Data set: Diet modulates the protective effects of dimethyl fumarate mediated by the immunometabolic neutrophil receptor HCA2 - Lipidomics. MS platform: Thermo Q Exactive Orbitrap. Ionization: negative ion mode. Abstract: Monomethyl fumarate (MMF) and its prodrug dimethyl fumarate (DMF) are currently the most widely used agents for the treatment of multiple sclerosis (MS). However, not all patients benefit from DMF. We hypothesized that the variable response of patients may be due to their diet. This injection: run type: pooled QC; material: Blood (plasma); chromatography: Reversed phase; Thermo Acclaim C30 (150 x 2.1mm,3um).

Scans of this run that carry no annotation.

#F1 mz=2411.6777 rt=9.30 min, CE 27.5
#m/e  Int.
170.1296  24
239.5094  41
276.2561  31
279.2337  100
327.8941  34
366.8287  36
401.4132  40
550.4158  40
677.7655  38
680.9791  38

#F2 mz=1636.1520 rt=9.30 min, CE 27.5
#m/e  Int.
133.8116  13
145.5658  14
154.7367  11
160.5317  13
163.8122  12
202.1358  16
255.2335  19
279.2049  15
279.2311  100
280.2365  30
281.2491  49
282.2536  21
303.2325  63
312.9673  18
368.3235  17
707.0562  22
1357.0437  26
1439.3948  22

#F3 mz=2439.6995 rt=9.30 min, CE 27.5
#m/e  Int.
279.2341  100
335.7772  34
504.3081  43
803.4678  42

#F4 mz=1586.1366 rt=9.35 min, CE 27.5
#m/e  Int.
255.2335  15
279.2332  100
281.2490  23
742.5411  17
768.5564  17

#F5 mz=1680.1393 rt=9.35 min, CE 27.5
#m/e  Int.
119.5366  29
225.5073  38
258.5851  49
263.0846  46
279.2330  100
331.7002  59
630.4488  69
951.1850  67
1335.3167  75

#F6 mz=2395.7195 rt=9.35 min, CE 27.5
#m/e  Int.
192.3480  17
204.6827  18
279.2328  100
281.2480  67
418.9063  21
636.5053  23
733.7868  26
768.5515  58
2370.1865  32

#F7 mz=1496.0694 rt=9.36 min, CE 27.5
#m/e  Int.
109.0299  17
142.8279  22
255.2337  54
303.2337  100
466.1555  23
533.2230  23
597.8071  21
738.5057  30
1024.4742  25
1473.8134  24

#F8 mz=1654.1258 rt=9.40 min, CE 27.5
#m/e  Int.
171.0144  31
189.2067  36
232.4403  42
241.2584  45
245.1298  39
279.2325  100
312.6061  42
335.8727  38
384.0297  41
444.1352  46
806.1307  56

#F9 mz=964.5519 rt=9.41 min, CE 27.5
#m/e  Int.
67.0432  6
83.9021  6
91.9746  31
112.9872  100
170.9358  6
317.2635  7
325.7683  7
337.0927  7
433.5300  6

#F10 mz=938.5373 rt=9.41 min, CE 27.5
#m/e  Int.
91.9769  53
103.0527  5
110.9553  5
112.9872  100

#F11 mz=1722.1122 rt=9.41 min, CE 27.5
#m/e  Int.
122.5645  44
175.7030  56
177.3338  50
204.7515  65
216.8577  57
356.3588  79
456.6451  71
915.3232  92
1683.6772  100

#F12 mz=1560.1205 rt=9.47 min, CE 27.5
#m/e  Int.
121.7313  5
227.6905  6
229.6557  6
253.4845  7
255.2332  33
279.2331  100
345.7632  8
377.1781  9
459.2028  8
742.5369  31
779.6843  10
1456.0560  11

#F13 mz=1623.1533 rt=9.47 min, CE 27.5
#m/e  Int.
112.9864  100
123.8562  24
180.0113  34
204.3173  27
279.2348  40
290.4881  30
331.0730  37
485.9854  36
504.2989  36
733.2963  38

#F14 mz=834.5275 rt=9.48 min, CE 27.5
#m/e  Int.
78.9596  32
91.9739  66
109.9208  16
111.8747  18
152.9972  46
283.2649  100
327.2329  52
365.2154  18
419.2594  24
437.2660  19
590.3454  20
591.6541  22

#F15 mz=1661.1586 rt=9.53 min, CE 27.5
#m/e  Int.
126.0960  5
136.9172  5
136.9278  5
162.2208  5
167.3928  6
176.0333  7
209.1413  6
222.2626  7
228.0915  7
255.2333  51
269.6981  7
285.2595  17
329.2490  100
330.2515  27
391.3165  10
408.6406  8
436.2725  8
480.3098  17
584.9764  10
652.3132  10
700.7243  9
792.5562  28
793.5611  23
1128.2787  10

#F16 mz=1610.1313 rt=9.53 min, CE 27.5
#m/e  Int.
132.8680  10
156.2090  10
240.6686  12
245.3710  12
255.2330  75
277.6233  13
279.2334  100
281.0247  12
285.2596  19
303.2329  15
329.2478  62
420.2126  13
480.3073  26
493.2733  13
705.6804  15
742.5389  39
792.5591  45
1075.3910  17
1121.2982  16

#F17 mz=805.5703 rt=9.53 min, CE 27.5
#m/e  Int.
66.9695  10
91.9746  100
102.1263  10
145.0591  12
255.2334  23
256.2368  31
279.2332  57
280.2361  77
281.2407  25
282.2424  18
288.2923  19
520.1162  14
694.5372  13

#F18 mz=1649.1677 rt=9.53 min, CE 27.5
#m/e  Int.
132.1870  48
146.4429  46
158.8204  52
161.6771  49
176.7344  56
217.2858  66
677.2718  90
837.1054  100

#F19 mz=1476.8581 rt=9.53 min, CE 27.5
#m/e  Int.
197.9554  50
306.0835  100
775.7936  55
1476.8579  89

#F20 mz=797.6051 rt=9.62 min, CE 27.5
#m/e  Int.
241.2180  37
288.2928  100
466.2938  5
737.5838  6

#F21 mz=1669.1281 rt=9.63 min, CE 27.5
#m/e  Int.
152.9971  10
223.0019  10
241.0123  36
283.2649  41
284.2674  7
297.0381  5
303.2331  41
304.2372  8
419.2576  22
420.2624  6
581.3115  19
582.3133  7
599.3170  5
885.5509  100
886.5547  78

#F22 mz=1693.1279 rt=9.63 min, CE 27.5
#m/e  Int.
152.9969  9
223.0023  8
241.0126  39
283.2643  43
284.2691  10
297.0402  9
303.2332  41
304.2370  8
419.2572  23
581.3084  20
582.3171  6
599.3190  6
601.2806  4
885.5520  100
886.5537  83

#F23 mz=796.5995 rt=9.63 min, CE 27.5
#m/e  Int.
91.9768  4
241.2179  34
287.2865  100
466.2946  5
736.5789  6

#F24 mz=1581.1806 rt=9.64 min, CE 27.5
#m/e  Int.
108.8039  6
156.2047  5
195.4174  5
208.1861  6
241.2179  30
255.2332  32
263.0073  5
279.2331  20
288.2929  100
305.2491  84
328.3537  7
466.2957  10
480.3065  12
566.0257  8
737.5851  34
768.5546  48
804.8486  7

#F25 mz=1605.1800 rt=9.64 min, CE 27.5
#m/e  Int.
120.8565  7
154.8661  7
180.2452  9
222.1784  9
241.2180  34
255.2336  28
285.2572  15
288.2927  100
329.2492  72
343.7320  10
480.3105  24
485.0153  14
506.7493  13
737.5817  39
792.5576  37
1026.5596  15
1032.9329  17
1473.4963  14

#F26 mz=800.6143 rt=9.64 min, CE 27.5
#m/e  Int.
91.9747  30
115.0455  6
168.0446  8
197.0611  7
241.2186  28
242.2223  31
243.2241  23
288.2924  61
289.2964  100
290.2991  55
291.3011  15
313.0109  7
473.1363  6
740.5906  10

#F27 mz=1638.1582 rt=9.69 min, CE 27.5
#m/e  Int.
152.9966  5
241.0125  27
255.2337  12
281.2496  6
283.2640  26
303.2335  25
305.2489  27
306.2532  8
329.2490  7
330.2503  5
419.2565  15
581.3107  13
794.5585  5
885.5507  100

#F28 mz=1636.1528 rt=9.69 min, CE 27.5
#m/e  Int.
145.4133  8
151.7356  8
235.9300  9
255.2339  62
279.2338  17
285.2592  13
305.2484  100
329.2487  80
364.9091  11
768.5563  36
792.5547  41
892.3182  13
1129.6588  14

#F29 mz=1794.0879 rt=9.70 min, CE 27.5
#m/e  Int.
136.7468  5
152.9969  12
164.3418  5
223.0019  7
241.0125  27
262.8413  6
280.8597  5
283.2650  31
284.2686  6
303.2336  26
419.2562  16
554.7778  7
581.3091  13
584.6348  7
678.9943  7
837.5324  8
885.5492  100
886.5530  47
1497.6702  10
1646.4402  8
1744.6615  8

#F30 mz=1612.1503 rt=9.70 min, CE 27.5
#m/e  Int.
132.4901  5
148.7607  5
192.0021  5
255.2336  36
279.2328  23
300.2689  7
305.2496  100
768.5580  32
1511.6777  9

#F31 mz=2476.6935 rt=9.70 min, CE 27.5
#m/e  Int.
205.9282  8
215.4956  8
241.0134  17
255.4415  9
283.2644  29
303.2339  15
342.3004  11
366.6881  10
419.2582  11
569.7662  14
582.3220  12
717.2046  13
885.5532  100
886.5547  32
1551.0604  16
1793.5515  13

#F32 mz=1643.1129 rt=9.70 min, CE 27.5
#m/e  Int.
120.9349  9
127.3419  11
133.7269  10
180.8195  13
187.0873  13
189.7508  14
241.0134  27
283.2643  33
303.2342  51
394.4738  18
489.9706  17
732.9904  19
885.5562  100
886.5509  82
927.7159  20

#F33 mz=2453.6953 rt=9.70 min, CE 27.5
#m/e  Int.
241.0136  17
254.0826  9
283.2648  30
303.2334  25
308.7754  10
419.2573  11
569.2469  11
581.3091  17
885.5529  100
886.5638  29

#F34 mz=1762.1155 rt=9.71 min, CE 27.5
#m/e  Int.
225.8830  12
241.0124  23
283.2646  27
303.2329  25
419.2603  16
581.3143  19
594.1216  17
885.5466  100
886.5518  59
1254.0033  19

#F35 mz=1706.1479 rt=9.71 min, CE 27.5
#m/e  Int.
138.0289  11
166.2910  14
204.0771  14
237.1071  17
250.3587  17
280.6754  20
283.2639  26
303.2336  23
885.5531  100
931.8162  28
1541.9930  24

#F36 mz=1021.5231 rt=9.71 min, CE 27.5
#m/e  Int.
82.1188  14
91.9767  78
223.0632  17
241.0125  51
283.2652  38
303.2326  34
366.9015  19
419.2602  25
565.0994  18
581.3109  26
608.4944  20
788.1005  21
885.5486  100

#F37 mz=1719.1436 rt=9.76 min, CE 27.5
#m/e  Int.
121.9937  5
139.3551  7
143.5718  6
150.0524  7
241.0126  21
283.2641  28
303.2344  23
333.6891  10
419.2551  11
439.1828  10
478.1508  10
581.3074  15
885.5518  100
1430.5814  11

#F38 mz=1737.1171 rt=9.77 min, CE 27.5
#m/e  Int.
124.1632  7
149.2126  7
155.3566  7
156.4532  7
179.4855  7
190.5426  7
197.9999  8
204.2278  10
241.0125  18
260.7857  9
283.2629  24
303.2351  18
419.2556  18
491.9846  11
712.9219  12
885.5524  100
886.5536  47
1053.4976  12
1121.6538  15
1127.1719  12
1309.2921  15
1360.6464  14
1617.0798  15

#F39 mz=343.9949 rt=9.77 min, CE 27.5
#m/e  Int.
66.9540  23
91.9754  50
227.9861  35
233.0661  24
256.0164  69
300.0060  100
343.9958  69

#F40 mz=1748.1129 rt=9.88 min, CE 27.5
#m/e  Int.
155.4155  32
264.9116  39
283.2646  67
338.7622  44
410.6641  40
597.7123  60
861.5502  90
862.5546  64
885.5538  100

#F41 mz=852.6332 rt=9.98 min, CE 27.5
#m/e  Int.
78.9594  15
88.0722  5
91.9722  5
91.9782  5
168.0442  49
169.0478  7
224.0701  6
231.2125  6
255.2336  56
281.2489  8
285.2593  24
301.2183  8
303.2339  17
329.2489  100
480.3105  7
792.6125  76

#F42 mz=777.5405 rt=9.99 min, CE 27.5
#m/e  Int.
75.9652  4
91.9771  18
241.2184  33
288.2929  100
288.3250  8
302.7189  4
379.0268  4
501.7017  4
673.2648  5
709.5468  8

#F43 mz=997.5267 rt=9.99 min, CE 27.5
#m/e  Int.
91.9742  56
130.0186  11
241.0126  36
279.2322  28
283.2655  37
311.1098  13
323.6738  12
419.2570  14
672.8603  14
687.5279  13
861.5455  100

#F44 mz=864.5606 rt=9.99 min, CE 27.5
#m/e  Int.
63.9567  21
69.9560  22
91.9761  100
241.0129  45
279.2314  26
331.2656  89
572.7445  28
705.7534  26
864.5599  100

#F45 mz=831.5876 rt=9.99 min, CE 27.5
#m/e  Int.
88.0277  19
91.9754  100
279.2310  26
280.2341  22
305.2487  34
306.2527  87
307.2552  33
561.5749  24

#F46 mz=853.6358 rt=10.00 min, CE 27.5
#m/e  Int.
78.9595  20
91.9745  36
168.0441  55
211.9227  10
222.0344  11
224.0705  12
255.2339  79
256.2367  34
285.2589  29
286.2621  15
303.2316  23
329.2483  94
330.2527  100
343.2508  10
351.4250  10
356.1189  11
413.3459  13
445.4387  12
586.9784  12
729.8843  12
793.6149  69

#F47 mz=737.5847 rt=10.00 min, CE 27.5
#m/e  Int.
91.9711  9
91.9763  33
111.9476  6
199.1729  8
241.2180  31
250.1269  6
288.2926  100
364.7375  6
405.3264  7
432.7914  6
496.1068  7

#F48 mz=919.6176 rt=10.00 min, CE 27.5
#m/e  Int.
71.0485  12
85.0611  13
91.9721  27
91.9781  35
112.9873  100
119.0130  13
212.9791  13
224.8149  12
250.1682  14
279.8212  13
284.3193  14
388.8514  16

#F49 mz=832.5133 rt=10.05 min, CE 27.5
#m/e  Int.
91.9774  34
116.1563  13
166.8480  12
255.2330  71
267.3331  14
285.2580  26
329.2494  100
331.9139  18
452.2780  18

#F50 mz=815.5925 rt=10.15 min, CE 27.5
#m/e  Int.
81.9197  11
91.9753  100
145.9706  12
224.1622  13
265.1689  12
303.2337  42
304.2367  67
305.2402  43
559.1108  13
654.5353  12

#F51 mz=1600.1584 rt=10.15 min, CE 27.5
#m/e  Int.
114.1004  14
123.8965  12
151.6914  13
154.7695  15
168.4422  14
191.9864  14
255.2341  26
277.2178  28
279.0631  20
279.2332  100
303.2334  30
305.2505  59
391.6719  19
493.8410  20
756.5577  52
768.5587  28
1285.6561  33
